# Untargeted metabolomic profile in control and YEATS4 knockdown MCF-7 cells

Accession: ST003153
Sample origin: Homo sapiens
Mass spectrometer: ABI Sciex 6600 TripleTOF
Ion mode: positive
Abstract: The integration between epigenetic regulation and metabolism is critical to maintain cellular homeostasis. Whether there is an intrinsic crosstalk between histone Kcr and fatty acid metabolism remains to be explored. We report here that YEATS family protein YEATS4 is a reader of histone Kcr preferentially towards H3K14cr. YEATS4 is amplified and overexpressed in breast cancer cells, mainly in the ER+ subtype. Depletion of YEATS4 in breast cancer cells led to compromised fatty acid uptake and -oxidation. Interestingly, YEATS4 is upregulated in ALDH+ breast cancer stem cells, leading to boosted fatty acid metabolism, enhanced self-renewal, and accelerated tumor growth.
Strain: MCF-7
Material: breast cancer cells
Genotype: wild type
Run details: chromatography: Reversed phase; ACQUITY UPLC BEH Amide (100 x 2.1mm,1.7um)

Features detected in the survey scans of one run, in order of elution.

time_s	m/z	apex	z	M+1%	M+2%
303	812.635	3.7e3	-	-	-
303	291.986	3.5e3	-	-	-
303	225.978	3.3e3	-	-	-
303	238.923	3.1e3	-	-	-
303	910.621	2.9e3	-	-	-
303	748.643	2.4e3	1	28	-
303	632.790	2.2e3	-	-	-
303	870.682	2.1e3	-	-	-
303	552.694	2.1e3	-	-	-
303	750.627	1.9e3	-	-	-
303	662.703	1.9e3	-	-	-
303	208.020	1.8e3	-	-	-
303	844.635	1.8e3	-	-	-
303	663.686	1.8e3	-	-	-
303	692.704	1.8e3	-	-	-
303	295.959	1.6e3	-	-	-
303	156.046	1.6e3	-	-	-
303	594.717	1.6e3	-	-	-
303	561.737	1.5e3	-	-	-
303	345.939	1.5e3	-	-	-
303	242.088	1.5e3	-	-	-
303	752.613	1.5e3	-	-	-
303	859.649	1.4e3	-	-	-
303	911.609	1.4e3	-	-	-
303	791.676	1.4e3	-	-	-
303	780.649	1.4e3	-	-	-
303	743.674	1.3e3	-	-	-
303	889.657	1.3e3	-	-	-
303	644.700	1.3e3	-	-	-
304	572.767	1.1e4	1	11	-
304	626.850	9.4e3	1	22	-
304	666.789	9.1e3	-	-	-
304	194.911	8.9e3	-	-	-
304	670.752	8.8e3	1	15	-
304	526.793	8.7e3	-	-	-
304	180.877	8.3e3	-	-	-
304	392.922	8.3e3	1	11	21
304	608.742	8.1e3	1	27	-
304	474.785	7.9e3	1	9	-
304	486.856	7.7e3	-	-	-
304	574.747	7.6e3	1	13	-
304	530.867	7.2e3	-	-	-
304	810.656	6.5e3	-	-	-
304	766.753	5.9e3	-	-	-
304	584.838	5.8e3	-	-	-
304	806.688	5.7e3	1	26	-
304	770.716	5.5e3	1	21	-
304	708.708	5.3e3	-	-	-
304	768.736	5.3e3	1	27	-
304	612.716	5.2e3	-	-	-
304	706.725	5.1e3	-	-	-
304	712.676	4.0e3	-	-	-
304	624.774	3.9e3	-	-	-
304	764.767	3.9e3	-	-	-
304	389.967	3.7e3	-	-	-
304	586.835	3.6e3	-	-	-
304	387.950	3.6e3	-	-	-
304	488.855	3.4e3	-	-	-
304	336.903	3.3e3	-	-	-
304	611.722	3.2e3	-	-	-
304	906.657	3.1e3	1	49	-
304	964.695	2.9e3	-	-	-
304	566.730	2.9e3	-	-	-
304	630.811	2.9e3	-	-	-
304	966.678	2.9e3	-	-	-
304	804.705	2.8e3	-	-	-
304	1064.660	2.5e3	-	-	-
304	746.658	2.4e3	-	-	-
304	968.665	2.4e3	1	47	-
304	742.688	2.4e3	-	-	-
304	648.679	2.3e3	-	-	-
304	866.718	2.2e3	-	-	-
304	1066.643	2.2e3	-	-	-
304	591.751	2.2e3	-	-	-
304	1006.617	2.1e3	1	53	-
304	650.673	2.1e3	-	-	-
304	711.685	2.1e3	-	-	-
304	1008.595	2.1e3	-	-	-
304	661.699	2.1e3	-	-	-
304	864.739	2.1e3	-	-	-
304	388.875	2.0e3	-	-	-
304	722.754	1.9e3	-	-	-
304	690.723	1.9e3	-	-	-
304	741.699	1.9e3	-	-	-
304	660.710	1.8e3	-	-	-
304	1004.639	1.8e3	-	-	-
304	1106.577	1.8e3	1	67	91
304	758.696	1.8e3	-	-	-
304	1102.621	1.7e3	-	-	-
304	1104.601	1.7e3	-	-	-
304	580.721	1.7e3	-	-	-
304	1070.606	1.7e3	-	-	-
304	639.754	1.7e3	-	-	-
304	811.646	1.7e3	-	-	-
304	761.665	1.7e3	-	-	-
304	634.769	1.7e3	-	-	-
304	760.672	1.7e3	-	-	-
304	839.681	1.6e3	-	-	-
304	840.668	1.6e3	-	-	-
304	738.719	1.6e3	-	-	-
304	1002.655	1.6e3	-	-	-
304	642.730	1.5e3	-	-	-
304	744.670	1.5e3	-	-	-
304	316.932	1.5e3	-	-	-
304	850.595	1.5e3	-	-	-
304	759.680	1.4e3	-	-	-
304	562.727	1.4e3	-	-	-
304	681.669	1.4e3	-	-	-
304	1168.585	1.4e3	-	-	-
304	1166.607	1.4e3	-	-	-
304	560.748	1.4e3	-	-	-
304	789.698	1.3e3	-	-	-
304	860.632	1.3e3	1	85	98
304	813.627	1.3e3	-	-	-
304	794.650	1.3e3	-	-	-
305	570.787	1.4e4	1	13	-
305	791.282	8.6e3	-	-	-
305	510.761	8.2e3	1	12	-
305	672.736	6.1e3	-	-	-
305	96.930	5.2e3	-	-	-
305	912.601	2.6e3	1	35	-
305	904.670	2.2e3	-	-	-
305	970.644	2.2e3	-	-	-
305	868.692	2.0e3	-	-	-
305	1068.623	1.9e3	-	-	-
305	218.951	1.9e3	-	-	-
305	1010.583	1.7e3	-	-	-
305	196.002	1.7e3	-	-	-
305	641.731	1.6e3	-	-	-
305	693.692	1.5e3	-	-	-
305	673.727	1.5e3	-	-	-
305	848.609	1.5e3	-	-	-
305	1164.625	1.5e3	-	-	-
305	842.652	1.4e3	-	-	-
305	940.631	1.3e3	-	-	-
305	376.803	1.0e4	-	-	-
305	655.343	6.2e3	1	41	-
305	617.388	5.7e3	1	32	-
305	674.710	5.2e3	1	20	-
305	378.800	4.1e3	-	-	-
305	774.669	3.2e3	1	37	-
305	478.762	3.2e3	-	-	-
305	814.619	3.2e3	1	39	53
305	714.657	2.8e3	-	-	-
305	972.626	2.2e3	-	-	-
305	874.632	2.0e3	1	34	-
305	318.796	1.9e3	-	-	-
305	1072.589	1.9e3	-	-	-
305	1012.566	1.4e3	-	-	-
305	317.127	1.4e3	-	-	-
305	1170.565	1.4e3	-	-	-
305	652.651	1.4e3	-	-	-
305	564.703	1.4e3	-	-	-
305	627.704	1.3e3	-	-	-
305	636.748	1.3e3	-	-	-
305	222.831	1.3e3	-	-	-
305	546.722	1.3e3	-	-	-
306	414.761	9.5e3	-	-	-
306	276.842	8.8e3	-	-	-
306	514.723	6.9e3	-	-	-
306	676.688	5.8e3	1	29	55
306	476.764	5.8e3	-	-	-
306	370.769	5.3e3	-	-	-
306	578.723	4.9e3	-	-	-
306	452.717	4.3e3	-	-	-
306	84.913	4.2e3	-	-	-
306	416.759	4.1e3	-	-	-
306	614.682	3.9e3	-	-	-
306	516.719	3.5e3	-	-	-
306	645.692	2.4e3	-	-	-
306	454.717	2.3e3	-	-	-
306	616.680	2.3e3	-	-	-
306	778.645	2.1e3	-	-	-
306	646.685	2.0e3	1	54	-
306	596.704	1.9e3	-	-	-
306	716.645	1.8e3	-	-	-
306	846.620	1.4e3	-	-	-
306	665.661	1.4e3	-	-	-
306	715.647	1.4e3	-	-	-
306	777.653	1.4e3	-	-	-
307	576.726	9.7e3	-	-	-
307	432.858	2.1e3	-	-	-
307	638.727	1.8e3	-	-	-
307	86.910	1.7e3	-	-	-
307	298.825	1.7e3	-	-	-
307	252.928	1.5e3	-	-	-
308	218.147	8.5e3	1	12	-
308	192.108	1.3e3	-	-	-
309	204.131	6.9e3	-	-	-
309	168.083	5.0e3	-	-	-
309	228.106	2.6e3	-	-	-
309	95.063	2.5e3	-	-	-
309	798.324	2.1e3	2	70	-
310	555.095	2.1e3	-	-	-
310	76.077	1.9e3	-	-	-
311	516.335	9.9e3	1	24	5
311	258.119	3.1e3	-	-	-
311	296.076	2.8e3	-	-	-
311	166.091	2.0e3	-	-	-
311	267.119	1.5e3	-	-	-
